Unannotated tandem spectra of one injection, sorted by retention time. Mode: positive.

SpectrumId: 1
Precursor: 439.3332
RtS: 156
mass/charge  Abundance
70.0695  12.4
86.1007  15.8
116.0759  12.4
183.1541  100.0
184.1549  7.4
211.1495  83.3
212.1507  9.9
229.1607  30.5
324.2317  6.1
326.2127  14.2

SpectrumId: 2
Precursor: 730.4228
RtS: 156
mass/charge  Abundance
147.1180  4.6
217.1370  20.5
218.1433  5.5
226.1617  14.2
244.1711  100.0
245.1651  5.9
340.1346  20.9
391.2444  6.1
488.2884  13.8
489.2944  3.8

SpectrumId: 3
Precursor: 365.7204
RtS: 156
mass/charge  Abundance
70.0710  19.0
129.1104  19.4
130.0942  10.8
147.1215  9.5
167.0852  100.0
168.0925  14.0
217.1325  29.7
226.1588  11.4
244.1708  62.9
245.1600  9.1

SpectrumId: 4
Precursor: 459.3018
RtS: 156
mass/charge  Abundance
71.0699  6.6
169.1394  8.5
197.1230  7.9
263.1432  100.0
264.1452  15.9
274.3429  8.0
318.2104  11.3
360.1938  66.2
361.1910  9.0
364.2578  9.2

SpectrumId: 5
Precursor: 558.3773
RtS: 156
mass/charge  Abundance
171.1587  12.6
195.1156  14.7
199.1459  8.8
229.1559  4.9
230.1627  4.7
263.1437  55.7
264.1462  8.0
341.1577  4.7
360.1945  100.0
361.2043  17.8

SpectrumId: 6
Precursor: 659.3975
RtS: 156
mass/charge  Abundance
141.1032  17.0
169.1006  26.9
199.1083  21.8
227.1086  26.7
245.1354  17.8
310.0875  11.3
316.1666  11.5
344.1852  100.0
345.1967  21.2
491.2344  12.3

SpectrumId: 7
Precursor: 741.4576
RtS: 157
mass/charge  Abundance
155.0873  24.9
183.1541  29.9
230.1174  100.0
252.1425  14.8
293.1628  15.1
337.2346  29.3
365.2227  36.8
440.2510  18.0
484.2926  36.8
512.2835  31.0

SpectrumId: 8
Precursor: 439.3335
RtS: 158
mass/charge  Abundance
70.0696  10.7
86.1011  11.6
116.0741  18.9
183.1547  73.9
184.1551  8.0
211.1487  100.0
212.1523  13.5
229.1596  33.2
324.2322  8.7
326.2108  19.6

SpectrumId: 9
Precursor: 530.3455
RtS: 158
mass/charge  Abundance
120.0836  18.2
127.0899  18.2
155.0868  26.5
217.1388  10.8
229.1593  100.0
230.1619  9.4
286.1800  21.2
302.1544  10.7
383.2311  28.0
384.2348  8.9

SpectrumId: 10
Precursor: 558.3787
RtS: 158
mass/charge  Abundance
70.0711  3.6
171.1507  5.6
195.1202  5.7
197.1326  2.7
199.1453  6.4
263.1444  100.0
264.1497  9.8
265.1508  3.3
360.1975  86.1
361.2009  16.7

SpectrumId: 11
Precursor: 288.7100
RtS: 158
mass/charge  Abundance
70.0703  15.4
86.1006  10.8
110.0767  97.0
116.0727  30.5
135.0578  10.5
178.1369  100.0
179.1448  9.7
223.1591  48.1
224.1611  30.5
251.1578  12.7

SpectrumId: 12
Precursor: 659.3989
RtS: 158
mass/charge  Abundance
141.1076  12.2
169.1010  26.4
199.1120  12.0
227.1067  38.0
229.1209  11.5
245.1272  9.3
316.1700  9.9
344.1838  100.0
345.1887  14.8
491.2489  11.0

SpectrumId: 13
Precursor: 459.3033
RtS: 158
mass/charge  Abundance
70.0692  28.4
169.1359  33.7
197.1350  19.8
263.1434  100.0
264.1389  7.4
335.1087  8.1
346.2025  7.9
360.1893  42.1
364.2320  11.2
422.1846  8.1

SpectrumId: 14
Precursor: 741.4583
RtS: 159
mass/charge  Abundance
155.0834  35.2
183.1554  31.4
188.1461  20.7
230.1180  100.0
245.1388  24.2
252.1381  20.2
337.2269  62.7
365.2178  47.1
484.2938  52.2
512.2897  63.9

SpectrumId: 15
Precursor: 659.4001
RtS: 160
mass/charge  Abundance
120.0870  9.3
141.1070  17.8
169.1014  28.1
199.1119  15.9
217.1373  9.5
227.1063  37.5
229.1239  12.8
344.1851  100.0
345.1874  12.6
491.2524  14.8

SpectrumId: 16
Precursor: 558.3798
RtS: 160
mass/charge  Abundance
70.0701  2.5
98.0639  3.0
167.1219  3.4
171.1542  6.1
195.1198  4.1
199.1466  2.7
263.1449  82.1
264.1474  13.2
360.1955  100.0
361.1996  16.3

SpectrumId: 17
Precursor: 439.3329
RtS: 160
mass/charge  Abundance
70.0702  10.8
86.0995  14.5
116.0767  11.2
183.1545  100.0
184.1599  6.8
211.1496  68.0
212.1514  15.0
229.1608  34.3
324.2321  10.2
326.2137  34.0

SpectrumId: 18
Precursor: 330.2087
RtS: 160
mass/charge  Abundance
84.0488  28.0
120.0817  37.0
141.1043  24.6
169.1016  100.0
183.1152  34.9
202.1072  19.4
217.1371  100.0
245.1281  27.3
271.1635  29.4
298.1683  61.6

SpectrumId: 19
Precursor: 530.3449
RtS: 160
mass/charge  Abundance
127.0929  15.1
155.0872  24.2
217.1389  11.0
229.1592  100.0
230.1733  10.6
245.1327  5.8
270.1534  5.1
284.1476  5.1
286.1861  7.0
383.2330  15.7

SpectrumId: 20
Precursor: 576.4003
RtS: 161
mass/charge  Abundance
110.0763  33.4
178.1403  17.1
183.1561  63.9
184.1569  18.2
206.1312  15.0
211.1477  91.6
223.1611  100.0
229.1615  25.8
251.1548  70.8
326.2185  29.0

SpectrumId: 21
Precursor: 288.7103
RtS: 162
mass/charge  Abundance
70.0687  11.5
83.0660  13.9
95.0639  15.2
110.0760  100.0
111.0773  14.2
116.0767  13.4
178.1381  72.6
223.1592  60.3
224.1651  12.0
251.1545  19.5

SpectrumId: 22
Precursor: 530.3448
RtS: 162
mass/charge  Abundance
127.0919  29.2
155.0851  43.2
217.1332  8.4
218.1414  6.5
229.1597  100.0
230.1614  8.5
284.1419  14.2
286.1794  9.3
302.1542  7.5
383.2306  16.5

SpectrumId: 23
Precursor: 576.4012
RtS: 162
mass/charge  Abundance
110.0744  34.4
116.0738  15.1
183.1523  60.4
184.1536  16.6
211.1496  46.8
223.1586  90.2
229.1547  17.8
251.1545  100.0
252.1619  13.0
326.2150  31.7

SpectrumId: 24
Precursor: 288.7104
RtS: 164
mass/charge  Abundance
70.0702  10.8
93.0489  5.7
110.0774  100.0
111.0809  6.6
116.0755  13.4
178.1376  62.1
206.1312  5.5
223.1612  58.0
224.1597  6.1
251.1551  16.9

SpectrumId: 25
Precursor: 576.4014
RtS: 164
mass/charge  Abundance
110.0771  27.4
138.0675  8.5
178.1435  12.9
183.1548  40.7
211.1487  60.8
223.1616  100.0
229.1610  17.4
251.1545  61.2
326.2167  26.8
461.2994  8.8

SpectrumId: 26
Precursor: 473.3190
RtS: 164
mass/charge  Abundance
120.0846  12.8
132.1042  5.2
183.1536  8.9
217.1378  23.1
229.1605  100.0
230.1659  12.8
240.1343  4.9
245.1396  9.1
413.0288  5.2
469.7673  5.7

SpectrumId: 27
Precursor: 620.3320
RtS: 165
mass/charge  Abundance
147.0775  21.5
217.1395  100.0
233.0996  24.5
244.1282  15.7
245.1378  65.5
261.0901  49.8
263.1355  18.4
264.1458  23.8
265.1724  19.2
360.1876  23.0

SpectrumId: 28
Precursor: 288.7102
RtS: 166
mass/charge  Abundance
70.0710  10.0
83.0646  3.8
86.1006  5.8
110.0766  100.0
116.0740  6.9
178.1378  47.0
206.1375  10.7
223.1592  53.0
224.1598  6.2
251.1552  16.1

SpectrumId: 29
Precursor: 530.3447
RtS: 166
mass/charge  Abundance
127.0917  16.0
155.0851  33.8
183.1553  4.7
217.1401  5.2
229.1600  100.0
230.1634  12.1
245.1332  5.6
284.1432  9.4
286.1823  6.4
383.2292  6.5

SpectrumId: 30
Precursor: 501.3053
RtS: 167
mass/charge  Abundance
136.0819  29.8
155.0851  65.8
183.1568  34.5
184.0822  25.8
213.0906  30.7
230.1181  100.0
233.1307  44.0
245.1312  29.6
261.1327  30.4
337.2274  34.7

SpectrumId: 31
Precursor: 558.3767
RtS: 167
mass/charge  Abundance
130.0578  6.5
169.1285  9.2
195.1200  9.5
200.0706  5.9
263.1443  100.0
264.1512  20.7
360.1975  93.8
361.1991  17.9
382.1746  6.3
492.1744  6.8

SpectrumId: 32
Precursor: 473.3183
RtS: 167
mass/charge  Abundance
70.0705  14.6
121.0910  9.9
155.0838  9.2
183.1517  7.4
217.1382  33.6
218.1438  8.3
229.1591  100.0
230.1598  9.0
263.1625  13.7
376.2167  14.1

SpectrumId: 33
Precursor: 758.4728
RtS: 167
mass/charge  Abundance
199.1115  11.5
217.1387  30.6
227.1085  27.1
229.1254  12.1
245.1339  15.7
268.1674  11.6
344.1854  100.0
345.1927  26.6
588.3083  25.2
589.3062  14.3

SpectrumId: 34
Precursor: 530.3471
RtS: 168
mass/charge  Abundance
70.0702  3.6
120.0859  2.6
127.0916  19.4
155.0862  25.8
217.1349  4.2
229.1604  100.0
230.1624  7.1
274.1604  2.3
284.1451  5.3
302.1526  3.5

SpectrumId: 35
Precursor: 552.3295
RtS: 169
mass/charge  Abundance
86.1008  29.7
183.1506  22.4
211.1506  32.3
229.1550  38.8
230.1642  20.7
296.1434  59.5
342.1493  40.1
439.2039  100.0
440.2002  48.7
441.2037  18.5

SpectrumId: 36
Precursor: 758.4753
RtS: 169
mass/charge  Abundance
199.1167  12.5
217.1382  16.4
218.1413  12.7
227.1049  18.4
229.1229  17.0
245.1355  12.2
344.1830  100.0
345.1827  21.0
346.2151  13.9
588.3040  22.9

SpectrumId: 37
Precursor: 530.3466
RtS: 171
mass/charge  Abundance
70.0705  2.9
127.0895  18.8
155.0849  28.0
156.0885  3.1
217.1381  3.6
229.1598  100.0
230.1619  9.3
284.1450  5.8
302.1551  5.8
376.2237  2.6

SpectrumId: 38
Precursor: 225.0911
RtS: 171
mass/charge  Abundance
128.0550  5.1
152.0585  13.8
179.0644  100.0
180.0650  18.7
184.0757  6.4
197.0676  8.9
198.0766  5.7
207.0620  46.6
208.0647  15.5

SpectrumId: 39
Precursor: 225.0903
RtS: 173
mass/charge  Abundance
151.0462  7.9
152.0506  16.1
153.0495  7.9
156.0855  6.1
179.0640  100.0
180.0694  12.8
181.0723  9.9
197.0794  6.1
207.0616  41.1
208.2579  6.2

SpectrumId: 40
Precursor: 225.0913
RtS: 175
mass/charge  Abundance
125.0436  6.5
130.0423  6.2
152.0485  8.5
153.0473  6.0
179.0630  100.0
180.0663  39.2
181.0832  5.3
182.0922  5.8
207.0615  40.8
208.0649  9.0

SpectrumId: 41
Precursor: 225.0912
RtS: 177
mass/charge  Abundance
171.0571  9.0
178.0294  5.9
179.0649  100.0
180.0653  20.0
181.0778  11.4
197.0728  12.1
198.0892  6.6
207.0594  50.5
208.0688  10.7
209.0651  5.9

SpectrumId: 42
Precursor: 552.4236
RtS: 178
mass/charge  Abundance
70.0698  14.5
136.0824  7.1
170.0665  7.6
183.1561  30.5
211.1493  95.6
229.1607  100.0
230.1610  15.1
231.1522  7.6
324.2309  17.0
327.1412  8.0

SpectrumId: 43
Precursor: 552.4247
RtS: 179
mass/charge  Abundance
70.0704  7.1
132.1040  2.7
165.1400  3.5
183.1539  23.1
211.1479  43.2
212.1483  5.2
229.1612  100.0
230.1601  10.8
324.2288  8.4
342.2442  6.1

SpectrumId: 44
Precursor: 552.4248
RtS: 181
mass/charge  Abundance
70.0705  3.9
86.0999  8.7
98.0663  6.1
183.1540  36.1
211.1482  51.7
212.1500  4.4
217.1353  4.7
229.1593  100.0
230.1635  19.3
324.2363  5.7

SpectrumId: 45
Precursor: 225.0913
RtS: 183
mass/charge  Abundance
128.0554  11.7
141.1102  6.7
152.0530  15.7
154.0778  7.8
170.0586  9.0
179.0643  100.0
180.0699  24.4
197.0734  16.8
207.0595  48.9
208.0654  20.0

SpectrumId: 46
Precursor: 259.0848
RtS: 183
mass/charge  Abundance
158.0672  52.8
159.0797  47.2
172.0872  58.5
175.0696  100.0
176.0707  96.2
186.0707  39.6

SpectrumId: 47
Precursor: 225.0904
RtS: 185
mass/charge  Abundance
101.9586  4.5
128.0553  5.6
152.0509  4.4
159.0703  6.1
170.0702  6.1
179.0659  100.0
180.0688  13.3
181.0617  5.4
197.0772  9.1
207.0596  29.3

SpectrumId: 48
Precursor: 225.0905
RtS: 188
mass/charge  Abundance
152.0575  12.4
153.0503  14.5
159.0698  12.0
161.0617  6.9
170.0579  8.7
171.0630  12.2
179.0665  100.0
180.0684  33.6
197.0741  8.3
207.0568  35.6

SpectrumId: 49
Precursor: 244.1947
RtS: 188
mass/charge  Abundance
116.9535  20.3
119.0932  29.0
130.1132  20.9
159.0683  100.0
160.0793  19.6
171.0735  16.2
172.0805  41.9
185.0834  17.6
196.1051  17.6
242.1631  12.8

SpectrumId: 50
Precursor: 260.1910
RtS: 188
mass/charge  Abundance
147.0903  40.2
159.0696  67.8
175.0693  100.0
184.0803  50.6
188.0751  55.2
199.0977  37.9
231.0938  40.2
242.1579  51.7
243.1370  42.5
258.1914  43.7

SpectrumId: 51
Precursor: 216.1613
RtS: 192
mass/charge  Abundance
92.0556  4.0
119.0587  4.6
120.0466  3.8
130.0678  5.6
145.0608  4.8
158.0750  3.6
159.0716  100.0
160.0783  19.2
172.0759  8.2
173.0839  7.4

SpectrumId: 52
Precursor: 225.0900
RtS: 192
mass/charge  Abundance
120.0553  5.9
129.0525  6.2
152.0533  28.5
153.0523  6.2
179.0649  100.0
180.0675  32.3
181.0702  6.2
197.0797  6.8
207.0573  26.7
208.0630  7.8

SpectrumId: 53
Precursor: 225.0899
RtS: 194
mass/charge  Abundance
120.0553  6.0
128.0518  5.5
152.0564  11.8
153.0465  5.5
171.0573  8.7
172.0675  5.1
179.0651  100.0
180.0667  19.7
197.0797  5.0
207.0642  62.8

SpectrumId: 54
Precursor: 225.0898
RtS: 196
mass/charge  Abundance
152.0529  12.0
153.0518  10.8
159.0707  4.2
170.0640  4.9
179.0659  100.0
180.0643  17.3
184.0820  10.6
197.0769  8.8
207.0594  32.4
208.0619  7.7

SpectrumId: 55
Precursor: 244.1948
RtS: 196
mass/charge  Abundance
159.0722  100.0
160.0789  26.2
164.9605  9.8
172.0801  35.2
173.0726  12.3
184.0814  22.5
188.0760  13.5
199.0986  10.7
200.0802  12.3
242.1564  31.6

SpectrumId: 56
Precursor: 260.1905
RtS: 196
mass/charge  Abundance
132.0459  58.9
146.0640  34.7
159.0690  52.6
162.0542  45.2
173.0810  35.8
174.0551  28.4
175.0679  100.0
176.0877  33.7
188.0711  35.8
242.1542  39.0

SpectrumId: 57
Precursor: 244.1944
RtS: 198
mass/charge  Abundance
98.0642  7.1
120.0484  6.1
131.0807  5.3
159.0732  100.0
160.0790  10.0
172.0852  14.7
173.0808  7.1
179.0518  7.1
184.0761  10.0
242.1556  32.1

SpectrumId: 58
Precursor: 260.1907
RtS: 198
mass/charge  Abundance
146.0669  37.2
147.0701  28.9
162.0564  22.0
172.0786  19.1
173.0951  15.2
175.0667  100.0
186.0967  24.5
188.0670  20.1
189.0859  29.9
258.1915  57.3

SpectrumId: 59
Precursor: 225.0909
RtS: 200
mass/charge  Abundance
130.0472  3.2
152.0536  9.5
153.0528  5.2
170.0650  5.4
171.0613  4.8
179.0650  100.0
180.0672  20.6
197.0742  7.4
207.0606  38.8
208.0620  6.4

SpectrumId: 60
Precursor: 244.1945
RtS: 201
mass/charge  Abundance
146.0667  9.9
158.0611  14.2
159.0730  100.0
170.0582  12.1
172.0879  16.7
173.0973  11.7
184.0819  17.7
185.0885  22.7
186.0874  39.0
242.1536  10.3

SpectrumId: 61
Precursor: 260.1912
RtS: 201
mass/charge  Abundance
116.0524  10.9
146.0628  19.9
147.0698  19.9
159.0724  56.0
162.0504  16.9
175.0674  100.0
176.0772  16.9
186.0586  13.5
188.0755  22.9
258.1828  18.4

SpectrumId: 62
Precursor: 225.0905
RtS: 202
mass/charge  Abundance
152.0519  12.4
153.0502  3.0
154.0455  4.4
171.0541  5.3
179.0645  100.0
180.0667  12.0
181.0678  3.3
197.0768  6.4
207.0607  31.4
208.0608  6.3

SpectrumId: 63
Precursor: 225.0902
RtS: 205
mass/charge  Abundance
129.0524  5.2
153.0505  10.7
154.0695  5.3
179.0673  100.0
180.0705  20.8
185.0875  6.4
197.0795  6.4
198.0740  6.0
207.0620  46.7
208.0626  11.2

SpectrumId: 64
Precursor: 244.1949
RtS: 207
mass/charge  Abundance
98.0640  12.4
131.0731  12.8
159.0729  100.0
160.0749  65.0
172.0831  31.8
184.0778  13.1
185.0889  13.1
205.0782  12.4
211.1470  12.8
242.1612  34.3

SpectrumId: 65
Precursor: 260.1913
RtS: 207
mass/charge  Abundance
104.0543  14.6
121.0489  11.9
146.0621  22.1
147.0744  32.3
159.0724  44.7
175.0671  100.0
176.0741  42.0
186.0927  19.5
243.1662  14.6
258.1880  24.8

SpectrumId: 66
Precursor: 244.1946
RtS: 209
mass/charge  Abundance
130.0751  8.8
159.0715  100.0
160.0756  37.3
172.0814  38.6
174.0963  12.3
182.1176  8.0
184.0802  26.8
185.0833  19.3
198.0916  8.0
242.1523  14.7

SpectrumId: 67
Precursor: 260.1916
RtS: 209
mass/charge  Abundance
146.0663  17.5
147.0733  28.7
159.0766  51.3
162.0558  19.4
172.0813  19.1
175.0679  100.0
176.0699  15.6
188.0785  39.5
212.1018  11.5
258.1914  18.5

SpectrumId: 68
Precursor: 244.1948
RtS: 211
mass/charge  Abundance
106.8952  8.0
131.0731  9.4
159.0726  100.0
160.0774  30.8
168.0881  10.7
172.0779  40.4
184.0810  16.6
185.0855  15.6
186.0901  8.1
242.1575  15.0

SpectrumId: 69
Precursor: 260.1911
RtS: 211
mass/charge  Abundance
147.0718  89.1
159.0688  46.9
172.0770  24.0
173.0804  26.6
175.0697  100.0
176.0729  38.0
186.0977  41.7
188.0758  42.7
202.1132  19.8
258.1879  46.3

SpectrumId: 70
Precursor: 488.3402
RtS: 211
mass/charge  Abundance
232.9387  69.0
241.1823  37.9
244.1711  56.9
251.1527  37.9
282.0934  75.9
338.2557  37.9
407.0010  44.9
413.2732  100.0
431.2842  55.2
442.1536  58.7

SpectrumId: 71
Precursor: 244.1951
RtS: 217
mass/charge  Abundance
130.0711  6.2
158.0606  4.1
159.0725  100.0
160.0745  19.3
172.0811  38.9
173.0836  11.0
184.0809  19.0
185.0870  16.6
186.0885  11.6
242.1569  20.2

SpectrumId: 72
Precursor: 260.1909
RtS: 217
mass/charge  Abundance
146.0697  26.4
147.0672  26.4
159.0735  32.5
172.0800  25.5
175.0684  100.0
176.0684  30.2
186.0964  24.6
188.0765  50.7
189.0761  18.3
258.1877  22.3

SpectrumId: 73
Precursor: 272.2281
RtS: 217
mass/charge  Abundance
159.0726  100.0
172.0816  44.1
180.0164  10.4
184.0803  69.7
185.0880  38.5
186.0857  30.6
189.0819  10.4
200.1031  10.1
211.1470  10.7
270.1905  95.2

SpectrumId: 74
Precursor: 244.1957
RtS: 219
mass/charge  Abundance
158.0648  5.7
159.0719  100.0
160.0748  26.9
172.0815  22.5
173.0863  5.2
184.0796  15.6
185.0872  9.7
186.0915  8.1
187.0976  3.5
242.1573  10.5

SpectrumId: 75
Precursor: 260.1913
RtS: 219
mass/charge  Abundance
133.0508  17.7
147.0730  32.3
159.0726  44.5
162.0584  14.0
163.0661  14.0
175.0689  100.0
186.0836  20.4
188.0741  25.4
189.0819  22.5
258.1851  29.4

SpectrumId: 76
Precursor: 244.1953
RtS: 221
mass/charge  Abundance
130.0714  4.1
145.0578  3.8
158.0644  3.9
159.0726  100.0
160.0748  11.5
172.0807  29.8
173.0846  4.2
184.0824  8.7
185.0864  6.6
242.1570  6.9

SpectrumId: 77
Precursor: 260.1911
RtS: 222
mass/charge  Abundance
146.0628  11.8
147.0760  35.6
158.0645  29.4
159.0722  38.6
162.0619  21.2
172.0838  12.9
175.0666  100.0
176.0692  25.1
188.0786  14.6
258.1902  24.9

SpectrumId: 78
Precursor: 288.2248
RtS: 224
mass/charge  Abundance
159.0725  100.0
160.0791  23.9
172.0777  36.0
173.0857  25.9
175.0686  17.1
184.0811  25.9
198.1005  18.0
270.1907  85.1
271.1904  28.5
286.1870  18.0

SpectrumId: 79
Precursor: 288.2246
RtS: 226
mass/charge  Abundance
159.0714  48.7
160.0806  8.2
162.0585  6.3
172.0797  18.4
175.0664  4.9
184.0812  9.0
186.0713  5.4
270.1906  100.0
271.1927  23.1
286.1821  6.1

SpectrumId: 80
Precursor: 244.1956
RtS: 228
mass/charge  Abundance
130.0687  9.1
158.0636  4.5
159.0727  100.0
160.0755  16.1
172.0810  24.2
173.0871  10.1
184.0788  25.0
185.0859  10.1
186.0924  6.4
242.1584  17.7

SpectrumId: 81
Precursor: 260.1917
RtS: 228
mass/charge  Abundance
146.0677  15.7
147.0718  21.8
159.0733  38.5
162.0602  10.8
172.0798  15.7
175.0666  100.0
176.0716  29.3
186.0943  17.0
188.0757  24.4
258.1837  9.3

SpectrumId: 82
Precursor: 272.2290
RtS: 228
mass/charge  Abundance
159.0714  100.0
160.0774  11.1
168.0821  6.7
172.0831  31.2
173.0819  16.8
184.0803  57.2
185.0882  26.0
186.0937  9.7
188.0754  10.9
270.1913  78.5

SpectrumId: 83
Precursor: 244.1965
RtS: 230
mass/charge  Abundance
158.0625  5.1
159.0728  100.0
160.0763  18.1
168.0872  4.7
172.0800  32.5
173.0871  5.9
184.0794  40.1
185.0859  25.4
186.0926  11.2
242.1588  29.8

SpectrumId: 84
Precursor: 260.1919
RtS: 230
mass/charge  Abundance
146.0671  26.0
147.0705  15.4
158.0621  7.8
159.0716  24.4
160.0771  9.7
172.0801  22.9
175.0679  100.0
176.0707  22.8
186.0961  9.8
258.1869  32.8

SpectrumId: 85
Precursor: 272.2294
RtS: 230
mass/charge  Abundance
109.9415  7.1
159.0726  87.9
160.0779  28.6
168.0858  15.2
172.0803  29.3
173.0862  13.1
184.0795  68.8
185.0866  22.2
187.1036  8.0
270.1917  100.0

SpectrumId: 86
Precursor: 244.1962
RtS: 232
mass/charge  Abundance
130.0711  2.0
158.0659  2.8
159.0732  100.0
160.0772  13.1
172.0813  36.4
173.0858  6.6

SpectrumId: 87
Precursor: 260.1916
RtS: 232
mass/charge  Abundance
146.0636  9.3
147.0723  17.2
159.0716  22.0
172.0773  15.1
175.0667  100.0
176.0676  10.0
186.0938  8.8
188.0731  17.4
189.0836  8.4
258.1857  11.5

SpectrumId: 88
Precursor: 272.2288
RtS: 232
mass/charge  Abundance
158.0671  12.9
159.0732  76.0
160.0771  16.1
172.0811  66.3
173.0862  16.8
184.0783  100.0
185.0874  37.6
186.0936  18.9
198.1031  13.8
270.1916  98.4

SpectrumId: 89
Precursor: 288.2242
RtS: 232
mass/charge  Abundance
116.0731  36.2
147.0699  38.3
159.0742  51.1
175.0674  56.4
176.0704  70.2
188.0843  36.2
198.0998  61.7
202.0954  49.0
247.0484  40.4
286.1830  100.0

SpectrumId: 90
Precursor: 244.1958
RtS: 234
mass/charge  Abundance
158.0625  6.8
159.0728  100.0
160.0783  12.8
168.0846  4.7
172.0800  38.3
173.0878  13.2
185.0855  3.7
186.0677  4.6
236.2680  3.7
242.1541  7.3

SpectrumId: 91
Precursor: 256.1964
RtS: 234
mass/charge  Abundance
109.0211  28.2
146.0665  31.6
147.0697  26.5
159.0722  100.0
172.0797  70.1
175.0611  66.7
185.0869  28.2
186.0593  33.3
188.0780  47.0
198.0919  26.5

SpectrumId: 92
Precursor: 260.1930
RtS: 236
mass/charge  Abundance
147.0716  24.9
158.0656  24.6
159.0729  79.4
160.0756  23.6
162.0582  35.5
172.0808  26.1
175.0670  100.0
186.0958  52.0
188.0742  34.7
258.1878  21.0

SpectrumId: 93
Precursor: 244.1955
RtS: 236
mass/charge  Abundance
98.0639  12.9
107.0072  13.7
118.0659  12.9
159.0718  100.0
172.0822  67.4
173.0867  21.9
174.0880  16.3
185.0833  14.6
186.0546  35.6
204.1571  13.3

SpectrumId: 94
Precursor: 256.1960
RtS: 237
mass/charge  Abundance
159.0696  100.0
160.0844  16.0
172.0793  29.7
175.0659  59.9
184.0799  33.1
185.0948  14.5
186.0674  31.6
191.1119  16.4
201.1446  16.7
228.1286  16.0

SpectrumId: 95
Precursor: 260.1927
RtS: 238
mass/charge  Abundance
147.0712  28.6
159.0733  68.7
160.0745  14.9
162.0592  21.2
172.0807  17.0
175.0680  100.0
176.0697  21.4
186.0945  28.2
188.0761  15.6
258.1864  28.0

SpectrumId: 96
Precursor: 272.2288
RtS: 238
mass/charge  Abundance
159.0719  82.9
160.0776  5.1
168.0858  19.5
172.0785  35.3
173.0823  11.6
184.0797  61.4
185.0860  31.8
186.0913  15.3
198.0925  15.3
270.1900  100.0

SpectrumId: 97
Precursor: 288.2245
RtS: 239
mass/charge  Abundance
101.0273  18.6
117.0638  18.6
159.0733  23.4
160.0844  36.7
172.0761  41.5
175.0682  86.7
186.0603  39.9
200.0739  19.7
230.1258  20.2
286.1855  100.0

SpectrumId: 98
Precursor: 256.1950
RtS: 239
mass/charge  Abundance
130.0630  11.2
159.0717  100.0
162.0488  10.6
172.0818  28.6
173.0802  12.9
174.0544  10.1
175.0699  11.5
184.0785  15.4
185.0888  20.2
186.0589  21.9

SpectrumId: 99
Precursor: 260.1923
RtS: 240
mass/charge  Abundance
146.0632  11.5
147.0717  19.0
159.0727  18.1
172.0781  7.0
175.0677  100.0
176.0686  14.4
186.0638  9.3
188.0742  14.1
189.0822  7.3
258.1859  20.2

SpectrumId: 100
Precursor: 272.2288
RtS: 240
mass/charge  Abundance
159.0719  95.9
160.0776  12.8
168.0916  12.2
172.0799  48.8
173.0863  12.0
184.0799  66.6
185.0865  48.7
186.0931  18.8
198.0987  11.1
270.1895  100.0

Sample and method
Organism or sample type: Pseudomonas aeruginosa
Instrument: microTOF LC
Genotype: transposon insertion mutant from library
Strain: PA14
Extract: ethyl acetate/methanol
Title: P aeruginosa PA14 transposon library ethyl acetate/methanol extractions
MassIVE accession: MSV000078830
